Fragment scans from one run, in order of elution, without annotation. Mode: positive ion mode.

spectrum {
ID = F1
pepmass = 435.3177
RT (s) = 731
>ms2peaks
435.3174 : 100%
433.3421 : 14%
172.1173 : 12%
397.2237 : 10%
171.1202 : 9%
173.0941 : 9%
394.2972 : 9%
287.2344 : 9%
322.2146 : 8%
118.0447 : 8%
183.1249 : 8%
350.2497 : 8%
416.4375 : 8%
91.0530 : 8%
163.0000 : 8%
221.0535 : 8%
222.1081 : 8%
433.2887 : 8%
159.0754 : 7%
197.1288 : 7%
218.0721 : 7%
414.2635 : 7%
157.0984 : 7%
293.1946 : 7%
395.2303 : 7%
179.0808 : 7%
240.1558 : 7%
395.2796 : 7%
}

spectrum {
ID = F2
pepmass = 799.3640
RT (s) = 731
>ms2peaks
184.0728 : 100%
439.1304 : 69%
441.1311 : 57%
335.2551 : 41%
172.1146 : 38%
116.0526 : 26%
442.1312 : 15%
382.0622 : 13%
489.2877 : 13%
173.1196 : 13%
440.1334 : 13%
383.2145 : 13%
487.2856 : 12%
270.3162 : 11%
475.3326 : 11%
336.2601 : 11%
443.1214 : 11%
226.9532 : 10%
140.1435 : 10%
491.3131 : 9%
107.9662 : 9%
530.1215 : 8%
437.3119 : 8%
286.0315 : 8%
484.2099 : 8%
474.0943 : 8%
795.6123 : 8%
177.1101 : 7%
}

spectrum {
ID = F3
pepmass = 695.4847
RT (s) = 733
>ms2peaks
383.2153 : 100%
172.1159 : 54%
335.2544 : 51%
384.2149 : 24%
116.0526 : 11%
386.2133 : 11%
383.2910 : 10%
173.1198 : 10%
336.2623 : 9%
692.5740 : 8%
682.2634 : 7%
695.4938 : 7%
364.2841 : 7%
362.9217 : 7%
368.2490 : 7%
287.2547 : 6%
184.0688 : 6%
310.0988 : 6%
677.4427 : 6%
159.1382 : 6%
693.5488 : 6%
318.2083 : 5%
510.2278 : 5%
385.2086 : 5%
572.3970 : 5%
203.1794 : 5%
691.4536 : 5%
693.4876 : 5%
}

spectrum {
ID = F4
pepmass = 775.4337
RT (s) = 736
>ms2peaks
399.2104 : 100%
184.0728 : 41%
439.1248 : 28%
773.5937 : 19%
397.2382 : 18%
772.5552 : 14%
401.2074 : 13%
156.1365 : 13%
450.2837 : 12%
226.9699 : 11%
771.6045 : 10%
270.9709 : 9%
270.2310 : 9%
152.0682 : 9%
421.2884 : 8%
249.1013 : 8%
327.2857 : 8%
726.8908 : 8%
150.1228 : 8%
228.1729 : 8%
400.2127 : 8%
364.8881 : 8%
754.4805 : 8%
775.4361 : 8%
158.9724 : 8%
441.1364 : 8%
734.2226 : 8%
204.0796 : 8%
}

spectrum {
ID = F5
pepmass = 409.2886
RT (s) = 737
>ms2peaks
409.2900 : 100%
407.3242 : 46%
264.2711 : 22%
184.0779 : 17%
319.2634 : 13%
167.9949 : 10%
180.1369 : 10%
163.1346 : 9%
125.0031 : 9%
257.2265 : 9%
187.1488 : 8%
310.3026 : 8%
202.1339 : 8%
245.0191 : 8%
267.1384 : 8%
240.2266 : 7%
407.2565 : 7%
270.9774 : 7%
243.2125 : 7%
225.1258 : 7%
368.2488 : 7%
369.2719 : 7%
215.1839 : 7%
265.2746 : 7%
329.1678 : 7%
196.1157 : 7%
154.0774 : 7%
353.1084 : 6%
}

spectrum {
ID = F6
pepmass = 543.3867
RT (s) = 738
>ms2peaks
543.3854 : 100%
475.3240 : 17%
540.8533 : 16%
541.3547 : 15%
540.3533 : 14%
256.2563 : 12%
501.4072 : 11%
178.1286 : 10%
299.1803 : 10%
540.5270 : 10%
455.1805 : 9%
164.1428 : 9%
199.1457 : 8%
311.2892 : 8%
285.3015 : 8%
156.1346 : 7%
172.1161 : 7%
270.9039 : 7%
353.1384 : 7%
393.4123 : 7%
312.2894 : 7%
313.3348 : 7%
473.2729 : 7%
505.3661 : 7%
271.2396 : 7%
438.1862 : 7%
499.2732 : 7%
511.3070 : 7%
}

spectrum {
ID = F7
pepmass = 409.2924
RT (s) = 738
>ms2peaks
409.2896 : 100%
184.0720 : 17%
407.3190 : 16%
185.0798 : 10%
369.2614 : 9%
319.2599 : 8%
148.1159 : 8%
259.2380 : 8%
124.9986 : 7%
139.1582 : 7%
160.1161 : 7%
370.2411 : 7%
350.2979 : 7%
270.9839 : 7%
176.9829 : 6%
165.1284 : 6%
264.2701 : 6%
216.1980 : 6%
308.2474 : 6%
371.2336 : 6%
386.2724 : 6%
130.0324 : 6%
406.3504 : 6%
135.0002 : 6%
267.1741 : 6%
191.1751 : 6%
240.2358 : 6%
113.0201 : 5%
}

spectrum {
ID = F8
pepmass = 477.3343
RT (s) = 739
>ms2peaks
475.3197 : 100%
477.3301 : 94%
439.1306 : 92%
283.2577 : 24%
475.0972 : 21%
149.0582 : 19%
226.9479 : 19%
172.1152 : 18%
436.3107 : 17%
474.3123 : 15%
199.1878 : 14%
359.2568 : 14%
434.2704 : 14%
135.0847 : 13%
475.5666 : 13%
456.3339 : 13%
163.1096 : 13%
301.1295 : 13%
338.9266 : 13%
367.1458 : 13%
457.3676 : 13%
475.4020 : 12%
107.0498 : 11%
417.2498 : 11%
289.1803 : 11%
419.2831 : 11%
421.2556 : 11%
116.0556 : 11%
}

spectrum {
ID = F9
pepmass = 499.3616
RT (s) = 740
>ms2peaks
499.3592 : 100%
496.3466 : 13%
497.3610 : 10%
496.5688 : 9%
461.2979 : 7%
496.5050 : 6%
497.5802 : 6%
217.1883 : 6%
441.1280 : 5%
172.1135 : 5%
129.1014 : 5%
252.0658 : 5%
357.0084 : 5%
243.1188 : 5%
291.0515 : 5%
479.2621 : 5%
496.1562 : 5%
135.0084 : 5%
145.0966 : 5%
480.3344 : 5%
290.1457 : 4%
211.0929 : 4%
460.3502 : 4%
458.3385 : 4%
217.1120 : 4%
226.9475 : 4%
351.2223 : 4%
282.2807 : 4%
}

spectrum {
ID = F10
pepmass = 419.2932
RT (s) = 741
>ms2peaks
419.2918 : 100%
417.2789 : 27%
282.2813 : 16%
350.2993 : 15%
184.0713 : 14%
207.0957 : 13%
417.1523 : 13%
277.2940 : 13%
149.0196 : 12%
245.2091 : 12%
323.1654 : 12%
109.0961 : 11%
331.2255 : 10%
378.3227 : 10%
243.8180 : 10%
264.1671 : 10%
288.0983 : 10%
286.0212 : 10%
407.7030 : 10%
140.9860 : 10%
417.0507 : 9%
351.2662 : 9%
215.0167 : 8%
264.2739 : 8%
283.2914 : 8%
383.1263 : 8%
268.1803 : 8%
373.2072 : 8%
}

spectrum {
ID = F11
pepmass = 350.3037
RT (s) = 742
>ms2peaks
350.3014 : 100%
348.2876 : 14%
311.2340 : 11%
184.0721 : 10%
309.2168 : 8%
310.2158 : 7%
313.2327 : 7%
307.2110 : 6%
185.0826 : 5%
333.2830 : 5%
327.2366 : 5%
264.2689 : 4%
268.1967 : 4%
343.2935 : 4%
328.2261 : 4%
331.2220 : 4%
182.1512 : 4%
348.1744 : 4%
302.2220 : 4%
318.2259 : 4%
174.1272 : 4%
177.1631 : 4%
312.2337 : 4%
290.2441 : 3%
172.1160 : 3%
194.1503 : 3%
329.1679 : 3%
329.2382 : 3%
}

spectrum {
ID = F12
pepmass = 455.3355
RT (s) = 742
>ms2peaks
455.3356 : 100%
453.3266 : 30%
452.4242 : 27%
140.1408 : 24%
453.2807 : 19%
452.5139 : 12%
414.1419 : 12%
437.3367 : 12%
453.5182 : 11%
440.3719 : 10%
151.1224 : 10%
412.2769 : 10%
413.1440 : 9%
143.0852 : 9%
417.2765 : 9%
315.1871 : 8%
435.3272 : 8%
452.3219 : 8%
116.9919 : 8%
421.3259 : 8%
185.0989 : 7%
271.2003 : 7%
418.2965 : 7%
407.7916 : 7%
128.0611 : 7%
96.0789 : 7%
175.1424 : 7%
281.1885 : 7%
}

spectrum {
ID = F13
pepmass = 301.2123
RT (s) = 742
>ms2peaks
301.2119 : 100%
258.2488 : 63%
257.2445 : 22%
259.2640 : 19%
276.2602 : 17%
127.0564 : 12%
275.2577 : 12%
124.1191 : 12%
150.0161 : 11%
240.2363 : 10%
299.2022 : 10%
238.2781 : 10%
213.1365 : 10%
142.9947 : 10%
207.0443 : 10%
239.2316 : 10%
254.2794 : 10%
157.1534 : 10%
283.2848 : 10%
137.1326 : 9%
209.1256 : 9%
229.1540 : 8%
255.2069 : 8%
203.1396 : 8%
166.9853 : 8%
199.1121 : 8%
169.1033 : 7%
165.9735 : 7%
}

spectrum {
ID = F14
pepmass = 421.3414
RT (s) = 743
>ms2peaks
421.3386 : 100%
419.2884 : 42%
122.0701 : 17%
170.0052 : 17%
419.3560 : 17%
298.2357 : 16%
149.0222 : 15%
95.0827 : 14%
247.1421 : 14%
296.1865 : 14%
135.0802 : 13%
192.1671 : 13%
404.7631 : 13%
113.0223 : 13%
175.1108 : 13%
220.0073 : 13%
313.2222 : 12%
350.2972 : 12%
354.2464 : 12%
151.1078 : 12%
170.9875 : 12%
352.3199 : 12%
384.2219 : 12%
159.1156 : 12%
413.3728 : 11%
349.2857 : 11%
351.2815 : 11%
379.2719 : 11%
}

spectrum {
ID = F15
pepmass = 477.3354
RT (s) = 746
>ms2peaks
439.1298 : 100%
477.3330 : 99%
475.3202 : 48%
116.0507 : 22%
440.1367 : 19%
474.4171 : 14%
455.1703 : 13%
474.3157 : 13%
475.0922 : 12%
172.1137 : 12%
255.9898 : 10%
203.1407 : 10%
172.0119 : 9%
107.0470 : 9%
409.2845 : 9%
435.2794 : 9%
164.1225 : 9%
170.0935 : 9%
245.0536 : 9%
222.1409 : 8%
260.0753 : 8%
439.3175 : 8%
474.8275 : 8%
210.1314 : 8%
285.0188 : 8%
126.0378 : 8%
149.0629 : 8%
205.1273 : 8%
}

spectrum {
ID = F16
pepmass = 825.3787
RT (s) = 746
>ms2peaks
439.1310 : 100%
441.1288 : 58%
440.1336 : 34%
184.0720 : 34%
172.1144 : 27%
116.0517 : 24%
497.3591 : 18%
822.5613 : 12%
465.3790 : 11%
174.1117 : 11%
409.2787 : 11%
146.9847 : 11%
493.3191 : 11%
479.3323 : 10%
496.3510 : 10%
622.9027 : 10%
770.9589 : 10%
443.1385 : 10%
113.0964 : 10%
365.1279 : 9%
408.1577 : 9%
439.3413 : 9%
587.4602 : 9%
823.7147 : 9%
209.1027 : 9%
447.2608 : 9%
450.4146 : 9%
744.7711 : 9%
}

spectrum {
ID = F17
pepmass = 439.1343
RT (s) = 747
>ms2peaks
437.3344 : 100%
439.1315 : 84%
437.3013 : 72%
172.1132 : 58%
436.3803 : 49%
140.1438 : 41%
383.2630 : 41%
289.2077 : 33%
109.0983 : 33%
323.0906 : 32%
307.2458 : 31%
436.3004 : 31%
151.1543 : 30%
180.0970 : 30%
269.2310 : 28%
397.2272 : 28%
161.1354 : 27%
117.0695 : 26%
205.0846 : 26%
323.2660 : 26%
249.1675 : 26%
116.0546 : 25%
238.1554 : 25%
419.3229 : 25%
156.1497 : 24%
204.0847 : 24%
242.9727 : 24%
251.9713 : 24%
}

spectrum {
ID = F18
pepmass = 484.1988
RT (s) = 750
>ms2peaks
441.1272 : 100%
440.1353 : 45%
482.3571 : 35%
443.1270 : 32%
424.1339 : 29%
442.1312 : 29%
116.0528 : 26%
481.3381 : 24%
484.1984 : 22%
425.1376 : 18%
304.2560 : 16%
297.0228 : 15%
482.3079 : 14%
397.1451 : 14%
287.0271 : 13%
396.1491 : 13%
441.3058 : 12%
166.9800 : 11%
380.1054 : 11%
482.4376 : 11%
366.0979 : 11%
445.3108 : 11%
176.1208 : 10%
425.2353 : 10%
439.3574 : 10%
446.3244 : 10%
146.1004 : 10%
444.1156 : 10%
}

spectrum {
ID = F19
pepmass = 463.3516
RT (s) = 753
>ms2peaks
463.3513 : 100%
310.3073 : 5%
227.1580 : 4%
389.2511 : 4%
327.2355 : 4%
395.3095 : 4%
128.1422 : 3%
461.4530 : 3%
250.0572 : 3%
158.9600 : 3%
443.2962 : 3%
116.0531 : 3%
246.0702 : 3%
445.8097 : 3%
248.1631 : 3%
399.1928 : 3%
195.0999 : 3%
420.2965 : 3%
446.3730 : 3%
133.1143 : 3%
141.1019 : 3%
421.3038 : 3%
139.9883 : 3%
450.8030 : 3%
249.1863 : 3%
311.3076 : 3%
426.3033 : 3%
441.3332 : 3%
}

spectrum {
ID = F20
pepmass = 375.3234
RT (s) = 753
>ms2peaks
172.1145 : 100%
375.3234 : 39%
116.0527 : 24%
173.1177 : 10%
117.0543 : 10%
163.1474 : 8%
344.1791 : 8%
184.0688 : 8%
133.1051 : 7%
279.2928 : 7%
343.7104 : 7%
373.2036 : 7%
128.9545 : 7%
299.2298 : 6%
287.1636 : 6%
356.1443 : 6%
238.9083 : 5%
306.1547 : 4%
300.1739 : 3%
333.0065 : 3%
}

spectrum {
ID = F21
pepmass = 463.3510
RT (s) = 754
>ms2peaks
463.3474 : 100%
172.1168 : 29%
460.3888 : 24%
461.3750 : 18%
461.3026 : 18%
399.1894 : 16%
386.3078 : 12%
460.3181 : 11%
184.0778 : 11%
169.0568 : 11%
205.1928 : 11%
228.0437 : 10%
461.2634 : 10%
214.2507 : 9%
203.1907 : 9%
395.2105 : 9%
180.1717 : 9%
394.8846 : 9%
151.1297 : 9%
310.3131 : 8%
270.9742 : 8%
332.3240 : 8%
381.2744 : 8%
401.1555 : 8%
216.9186 : 7%
389.4120 : 7%
443.4721 : 7%
425.2930 : 7%
}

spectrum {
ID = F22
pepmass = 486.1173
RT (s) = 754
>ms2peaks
319.1287 : 100%
320.1354 : 59%
287.1559 : 46%
312.9885 : 27%
172.1161 : 24%
321.1223 : 18%
141.1492 : 17%
288.1559 : 15%
484.4332 : 14%
232.1008 : 14%
486.1102 : 13%
445.3475 : 12%
215.0773 : 12%
202.0519 : 11%
258.1162 : 11%
443.1285 : 11%
199.9611 : 11%
248.0565 : 11%
310.3126 : 11%
142.0681 : 10%
389.2746 : 10%
415.1834 : 10%
449.2704 : 10%
322.1344 : 10%
203.0233 : 10%
484.5007 : 10%
126.1293 : 10%
182.9633 : 10%
}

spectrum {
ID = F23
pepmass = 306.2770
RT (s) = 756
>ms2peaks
306.2756 : 100%
155.0770 : 3%
204.0909 : 2%
304.3048 : 2%
97.0999 : 2%
263.1847 : 2%
206.1917 : 2%
199.9666 : 2%
160.1237 : 2%
145.0966 : 2%
236.9159 : 2%
286.2165 : 2%
286.2502 : 1%
303.9126 : 1%
117.9560 : 1%
247.1920 : 1%
303.8051 : 1%
265.9297 : 1%
95.0167 : 1%
}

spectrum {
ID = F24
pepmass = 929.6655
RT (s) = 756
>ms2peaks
172.1155 : 100%
399.1895 : 96%
400.1962 : 42%
116.0534 : 31%
401.1879 : 21%
402.1856 : 19%
553.4542 : 17%
793.5360 : 17%
173.1206 : 14%
511.4149 : 10%
726.6063 : 9%
795.5635 : 9%
644.5932 : 9%
96.0789 : 8%
160.1363 : 8%
477.3223 : 7%
543.3305 : 7%
556.3550 : 7%
666.4838 : 7%
550.3527 : 7%
476.3266 : 7%
549.4012 : 7%
461.4285 : 7%
399.2761 : 6%
662.0375 : 6%
726.5601 : 6%
926.6797 : 6%
339.1979 : 6%
}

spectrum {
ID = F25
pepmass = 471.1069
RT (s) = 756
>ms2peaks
471.1035 : 100%
172.1143 : 91%
116.0524 : 42%
453.3367 : 22%
435.3121 : 20%
469.3554 : 19%
400.2004 : 15%
129.9735 : 15%
286.0350 : 15%
128.1438 : 15%
263.2428 : 15%
256.2666 : 14%
351.2596 : 14%
213.1625 : 14%
231.1768 : 14%
469.3279 : 13%
146.1052 : 13%
403.1908 : 13%
457.3719 : 13%
210.0697 : 13%
431.3061 : 13%
469.4633 : 13%
200.9500 : 12%
189.1388 : 12%
229.1087 : 12%
455.3567 : 12%
462.2497 : 12%
456.3680 : 11%
}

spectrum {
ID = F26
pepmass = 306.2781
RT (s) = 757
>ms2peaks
306.2761 : 100%
206.0812 : 3%
206.1088 : 2%
207.0843 : 1%
129.1466 : 1%
136.0765 : 1%
291.2722 : 1%
111.0841 : 1%
204.0994 : 1%
304.2770 : 1%
235.8634 : 1%
180.0461 : 1%
250.0508 : 1%
267.0148 : 1%
205.0896 : 1%
}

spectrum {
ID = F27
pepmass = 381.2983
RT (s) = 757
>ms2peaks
381.2974 : 100%
172.1114 : 29%
341.2315 : 12%
121.1044 : 12%
256.2061 : 12%
339.2235 : 11%
374.0882 : 11%
339.1539 : 10%
296.1530 : 10%
379.3647 : 9%
372.2966 : 9%
116.0509 : 9%
149.1301 : 9%
359.2154 : 9%
191.1834 : 8%
100.0778 : 8%
168.0232 : 8%
180.0461 : 8%
379.2627 : 8%
379.2979 : 8%
310.2178 : 8%
343.2344 : 8%
174.1215 : 7%
377.1817 : 7%
204.0767 : 7%
218.0955 : 7%
315.2329 : 7%
138.9165 : 7%
}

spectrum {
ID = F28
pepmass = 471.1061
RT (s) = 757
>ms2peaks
471.1037 : 100%
172.1141 : 46%
299.2159 : 15%
178.0568 : 15%
447.2056 : 14%
423.3169 : 14%
281.1483 : 14%
286.0193 : 14%
469.2735 : 14%
175.0054 : 13%
137.0603 : 12%
433.2739 : 12%
116.0539 : 12%
201.1616 : 12%
267.2002 : 12%
397.1530 : 12%
468.4513 : 12%
128.1399 : 11%
260.1072 : 11%
261.1418 : 11%
435.3329 : 11%
240.0816 : 11%
294.2313 : 11%
302.1976 : 11%
115.0817 : 11%
238.0691 : 11%
305.1977 : 11%
469.4528 : 11%
}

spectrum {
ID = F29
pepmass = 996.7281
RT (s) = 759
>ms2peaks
604.5242 : 100%
605.5262 : 56%
415.1888 : 29%
725.5504 : 21%
542.4926 : 18%
602.5043 : 17%
666.4822 : 17%
184.0717 : 15%
416.1920 : 14%
652.9440 : 11%
603.4290 : 11%
606.2062 : 11%
667.4947 : 10%
418.1956 : 9%
154.0873 : 9%
533.3061 : 9%
137.1326 : 8%
608.3011 : 8%
605.1686 : 8%
840.5232 : 8%
473.1430 : 8%
573.3684 : 8%
794.5773 : 8%
172.1151 : 7%
726.5512 : 7%
862.5292 : 7%
226.9480 : 7%
606.6334 : 7%
}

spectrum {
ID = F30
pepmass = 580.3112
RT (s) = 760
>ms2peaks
580.3071 : 100%
282.2765 : 42%
300.2887 : 31%
189.1373 : 25%
564.5290 : 24%
578.5580 : 15%
118.0468 : 13%
156.1364 : 12%
172.1148 : 11%
565.5270 : 11%
190.1405 : 9%
283.2770 : 9%
578.4572 : 8%
277.2011 : 8%
539.4728 : 8%
483.2522 : 7%
326.2961 : 7%
577.5671 : 7%
272.2498 : 6%
99.0570 : 6%
226.9538 : 6%
284.3004 : 6%
577.3604 : 6%
301.2914 : 6%
394.3125 : 6%
310.3122 : 5%
151.1223 : 5%
333.2567 : 5%
}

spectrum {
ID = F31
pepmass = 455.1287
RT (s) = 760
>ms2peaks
415.1866 : 100%
416.1893 : 27%
172.1139 : 14%
453.3295 : 12%
452.4259 : 10%
116.0528 : 8%
286.0379 : 6%
417.1879 : 6%
452.5206 : 6%
255.2137 : 6%
160.1186 : 6%
321.2560 : 6%
167.9948 : 5%
201.1220 : 5%
213.1217 : 5%
119.0826 : 5%
207.1414 : 5%
407.3292 : 5%
453.2736 : 5%
453.4258 : 5%
354.1036 : 5%
379.3087 : 5%
435.3252 : 5%
412.7616 : 5%
432.3149 : 5%
433.3252 : 5%
295.2390 : 5%
218.1983 : 5%
}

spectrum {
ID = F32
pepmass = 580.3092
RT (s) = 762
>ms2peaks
282.2789 : 100%
189.1354 : 59%
300.2889 : 46%
580.3011 : 27%
577.3884 : 24%
308.2948 : 23%
564.5261 : 23%
577.5148 : 22%
116.0528 : 18%
320.8757 : 18%
395.3680 : 18%
577.5659 : 17%
565.4556 : 17%
565.5394 : 16%
539.4304 : 16%
578.5589 : 16%
163.1471 : 16%
531.3399 : 15%
179.1896 : 14%
283.2498 : 14%
422.8945 : 14%
136.1111 : 14%
150.1134 : 14%
190.1430 : 14%
264.1441 : 14%
393.2616 : 14%
239.9548 : 14%
299.1018 : 13%
}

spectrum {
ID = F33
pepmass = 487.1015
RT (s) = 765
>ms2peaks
485.3781 : 100%
156.1364 : 92%
423.1552 : 26%
447.1630 : 25%
157.1375 : 22%
487.0952 : 19%
484.4651 : 19%
283.2610 : 17%
485.4796 : 15%
425.1598 : 12%
447.3172 : 12%
448.1480 : 11%
136.1181 : 10%
284.2632 : 10%
445.3461 : 10%
100.0776 : 10%
169.0694 : 9%
443.2867 : 9%
187.0695 : 9%
243.2151 : 9%
482.5388 : 9%
484.3857 : 9%
255.2095 : 9%
331.9691 : 9%
218.2156 : 8%
468.8058 : 8%
189.0536 : 8%
172.1236 : 8%
}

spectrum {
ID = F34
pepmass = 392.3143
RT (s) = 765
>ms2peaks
392.3123 : 100%
172.1145 : 10%
264.2670 : 6%
390.3164 : 5%
333.2854 : 5%
380.2746 : 5%
351.3150 : 4%
297.8090 : 4%
207.1211 : 4%
371.2944 : 4%
162.9463 : 4%
371.2631 : 4%
184.8982 : 3%
238.2192 : 3%
184.0703 : 3%
217.8454 : 3%
238.9047 : 3%
310.3090 : 3%
350.3793 : 3%
250.0787 : 3%
241.1864 : 3%
273.2618 : 3%
359.2638 : 3%
250.2455 : 3%
387.9908 : 3%
266.9265 : 3%
351.2692 : 3%
320.2058 : 3%
}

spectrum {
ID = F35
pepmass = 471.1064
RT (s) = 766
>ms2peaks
471.1011 : 100%
172.1143 : 29%
116.0522 : 25%
469.4605 : 23%
468.4494 : 21%
469.3397 : 18%
236.0612 : 17%
173.1171 : 16%
200.9486 : 14%
288.0290 : 11%
314.3108 : 11%
433.3057 : 10%
128.1464 : 10%
237.0623 : 9%
432.3103 : 9%
426.3434 : 9%
175.1552 : 9%
365.3171 : 9%
386.2757 : 9%
118.0596 : 8%
202.2042 : 8%
404.9062 : 8%
135.0072 : 8%
121.0998 : 8%
203.1817 : 8%
426.3804 : 8%
211.1128 : 8%
397.3054 : 8%
}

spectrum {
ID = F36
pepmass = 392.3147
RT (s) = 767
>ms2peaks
392.3141 : 100%
184.0699 : 20%
172.1152 : 15%
371.2600 : 15%
351.2676 : 14%
162.9487 : 12%
264.2657 : 12%
248.1499 : 12%
186.1255 : 12%
363.7590 : 11%
340.3491 : 11%
201.0963 : 11%
250.1699 : 11%
390.3384 : 11%
362.2688 : 10%
157.0657 : 10%
380.7687 : 10%
390.2901 : 10%
235.1329 : 10%
334.0596 : 10%
381.2579 : 10%
311.3223 : 9%
199.1396 : 9%
331.2103 : 9%
173.1224 : 9%
310.3073 : 9%
349.2588 : 9%
380.2638 : 9%
}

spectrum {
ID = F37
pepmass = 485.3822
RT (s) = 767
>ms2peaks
485.3781 : 100%
156.1336 : 13%
283.2674 : 12%
483.3427 : 12%
312.3257 : 11%
483.4758 : 9%
216.9239 : 9%
482.2871 : 9%
445.3076 : 9%
214.1337 : 9%
200.1661 : 9%
420.2995 : 9%
157.1057 : 8%
442.1540 : 8%
311.2896 : 8%
467.3976 : 8%
169.1159 : 8%
352.8833 : 8%
118.0552 : 8%
312.2922 : 8%
425.3001 : 8%
263.2390 : 7%
121.1004 : 7%
224.0516 : 7%
371.8927 : 7%
415.1986 : 7%
423.1499 : 7%
441.3339 : 7%
}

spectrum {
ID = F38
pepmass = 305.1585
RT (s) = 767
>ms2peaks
305.1551 : 100%
303.1422 : 21%
285.0252 : 19%
217.1556 : 12%
285.2202 : 9%
204.0876 : 9%
255.2094 : 9%
288.2295 : 7%
}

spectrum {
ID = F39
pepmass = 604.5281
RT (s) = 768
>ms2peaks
604.5234 : 100%
150.1285 : 27%
602.5084 : 25%
173.0769 : 15%
602.5562 : 13%
321.2383 : 12%
372.2150 : 12%
220.1128 : 11%
158.9644 : 11%
323.2325 : 11%
227.1775 : 10%
282.2655 : 10%
297.2080 : 10%
368.2668 : 10%
405.2023 : 10%
440.1367 : 10%
598.8873 : 10%
311.2799 : 10%
560.2424 : 10%
143.1633 : 9%
175.1498 : 9%
233.1473 : 9%
308.2012 : 9%
439.3438 : 9%
337.2937 : 9%
261.9650 : 9%
371.1751 : 8%
548.3833 : 8%
}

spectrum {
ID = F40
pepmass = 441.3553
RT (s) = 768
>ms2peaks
441.3526 : 100%
438.4005 : 18%
105.0759 : 14%
439.2921 : 10%
142.1531 : 8%
399.2631 : 8%
173.1328 : 8%
425.3614 : 8%
354.3164 : 7%
418.7177 : 7%
140.1457 : 7%
231.1823 : 7%
439.4606 : 7%
189.1567 : 7%
399.3188 : 7%
247.2039 : 7%
256.0238 : 7%
439.4038 : 7%
109.0958 : 6%
156.1690 : 6%
423.3157 : 6%
439.1380 : 6%
422.3336 : 6%
267.2092 : 6%
384.0568 : 6%
403.3416 : 6%
438.3299 : 6%
109.0647 : 6%
}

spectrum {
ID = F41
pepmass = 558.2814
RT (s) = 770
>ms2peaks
558.2749 : 100%
216.9209 : 51%
555.4769 : 42%
493.3328 : 42%
233.0135 : 38%
422.3499 : 31%
256.2604 : 31%
556.4511 : 31%
233.1534 : 30%
279.1722 : 30%
335.1698 : 30%
212.2332 : 29%
241.9719 : 29%
275.0278 : 29%
539.4456 : 29%
555.4216 : 29%
556.2596 : 28%
150.1304 : 27%
179.1388 : 27%
494.1001 : 27%
556.3160 : 27%
391.2628 : 26%
491.3171 : 25%
136.1249 : 25%
366.3178 : 25%
423.3444 : 25%
419.3246 : 24%
542.4971 : 24%
}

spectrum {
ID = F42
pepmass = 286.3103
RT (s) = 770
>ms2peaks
286.3087 : 100%
284.2912 : 17%
205.1579 : 13%
212.0621 : 12%
259.1413 : 12%
268.3034 : 12%
121.0691 : 11%
135.0982 : 11%
147.1169 : 11%
231.2095 : 11%
137.1322 : 10%
271.2347 : 10%
159.1226 : 9%
269.2986 : 9%
284.2260 : 9%
121.1019 : 8%
241.1738 : 8%
269.2268 : 8%
186.1286 : 6%
}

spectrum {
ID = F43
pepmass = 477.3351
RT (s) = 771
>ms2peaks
477.3309 : 100%
475.3202 : 33%
475.4057 : 13%
475.0933 : 10%
440.1358 : 8%
436.3641 : 7%
134.9987 : 5%
150.0696 : 5%
445.3583 : 5%
107.0475 : 5%
163.1035 : 5%
435.2668 : 5%
149.0980 : 4%
381.3157 : 4%
439.1322 : 4%
242.1916 : 4%
172.1129 : 4%
308.1415 : 4%
335.1805 : 4%
309.1765 : 4%
382.2918 : 4%
416.2490 : 4%
474.4080 : 4%
341.2451 : 4%
436.2869 : 4%
236.0612 : 4%
366.3061 : 4%
173.1065 : 4%
}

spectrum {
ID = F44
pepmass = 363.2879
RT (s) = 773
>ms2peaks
363.2850 : 100%
167.9946 : 18%
226.9458 : 14%
262.2481 : 9%
150.1276 : 9%
149.0194 : 9%
322.2953 : 9%
320.2940 : 8%
158.9613 : 8%
323.2927 : 8%
348.1802 : 8%
261.1085 : 8%
203.1756 : 7%
176.0805 : 7%
361.2849 : 7%
344.2328 : 6%
199.1757 : 6%
200.9520 : 6%
317.2169 : 6%
360.2179 : 5%
348.7970 : 4%
}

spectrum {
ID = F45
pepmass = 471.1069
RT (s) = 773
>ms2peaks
471.1012 : 100%
172.1140 : 41%
116.0518 : 27%
173.1149 : 6%
208.0822 : 5%
468.4473 : 5%
468.3497 : 5%
469.4628 : 4%
469.3206 : 3%
353.7203 : 3%
142.9892 : 3%
259.2465 : 3%
469.1491 : 3%
426.3832 : 3%
155.1407 : 3%
184.0732 : 3%
468.5005 : 3%
286.0354 : 3%
117.0559 : 3%
191.0724 : 3%
226.9537 : 3%
270.2820 : 2%
431.2875 : 2%
469.3526 : 2%
268.0219 : 2%
452.3247 : 2%
399.7476 : 2%
118.0464 : 2%
}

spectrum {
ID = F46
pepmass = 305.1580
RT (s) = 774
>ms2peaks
305.1549 : 100%
272.2290 : 9%
121.9090 : 9%
241.2012 : 8%
303.1865 : 8%
258.1549 : 7%
176.9000 : 6%
303.2384 : 5%
303.1518 : 4%
}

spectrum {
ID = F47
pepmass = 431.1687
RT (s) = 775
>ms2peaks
227.0753 : 100%
431.1622 : 80%
172.1129 : 21%
228.0774 : 14%
116.0510 : 12%
245.0852 : 9%
229.0703 : 6%
226.9501 : 4%
204.0857 : 3%
429.1976 : 2%
117.0547 : 2%
}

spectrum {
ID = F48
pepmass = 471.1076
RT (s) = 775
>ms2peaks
471.1024 : 100%
431.1600 : 57%
172.1134 : 29%
227.0746 : 24%
468.4550 : 22%
432.1654 : 18%
116.0514 : 12%
469.3039 : 9%
433.1566 : 8%
336.9250 : 8%
432.2879 : 8%
107.0885 : 7%
469.4583 : 7%
450.4707 : 6%
469.3559 : 6%
181.1229 : 6%
187.1150 : 6%
208.0773 : 6%
193.1383 : 6%
226.7878 : 6%
287.0438 : 6%
451.4639 : 6%
173.1228 : 6%
284.0205 : 6%
135.0030 : 5%
204.0869 : 5%
367.2773 : 5%
425.2699 : 5%
}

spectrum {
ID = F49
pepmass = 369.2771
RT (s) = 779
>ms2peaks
369.2729 : 100%
184.0837 : 7%
159.1195 : 7%
121.1015 : 7%
204.0904 : 7%
231.2026 : 6%
161.1266 : 6%
255.1003 : 6%
175.1412 : 6%
154.1160 : 6%
328.2420 : 6%
367.3066 : 5%
147.1188 : 5%
327.2214 : 5%
243.2202 : 5%
310.2333 : 5%
258.2216 : 4%
329.1946 : 4%
109.0975 : 4%
256.9026 : 4%
301.2105 : 4%
134.9913 : 4%
287.2392 : 4%
329.2406 : 4%
365.9471 : 3%
319.9871 : 3%
240.1356 : 3%
328.1879 : 3%
}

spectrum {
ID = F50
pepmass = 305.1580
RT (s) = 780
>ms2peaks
286.1305 : 100%
283.1724 : 95%
303.0301 : 95%
303.1395 : 79%
193.1547 : 69%
287.1177 : 67%
229.1946 : 50%
242.9968 : 47%
}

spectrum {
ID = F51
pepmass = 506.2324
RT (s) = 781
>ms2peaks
506.2263 : 100%
504.4359 : 43%
172.9879 : 13%
302.1425 : 9%
116.0524 : 6%
466.3317 : 5%
216.0561 : 4%
227.2121 : 4%
256.2967 : 4%
273.0965 : 4%
503.4371 : 4%
463.3982 : 4%
465.3227 : 4%
369.2828 : 4%
465.3559 : 4%
489.8251 : 4%
204.0781 : 3%
480.3347 : 3%
503.3397 : 3%
137.0664 : 3%
321.1154 : 3%
499.0117 : 3%
437.2171 : 3%
173.9947 : 3%
174.9989 : 3%
402.3692 : 3%
441.3298 : 3%
467.2963 : 3%
}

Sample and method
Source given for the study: mixed oral bacterial isolates
Acquired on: maXis
Preparation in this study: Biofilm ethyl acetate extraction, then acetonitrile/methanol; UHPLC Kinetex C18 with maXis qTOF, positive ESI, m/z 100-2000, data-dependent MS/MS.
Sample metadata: material: biofilm extract
Data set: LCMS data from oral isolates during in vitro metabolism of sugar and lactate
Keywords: oral bacteria
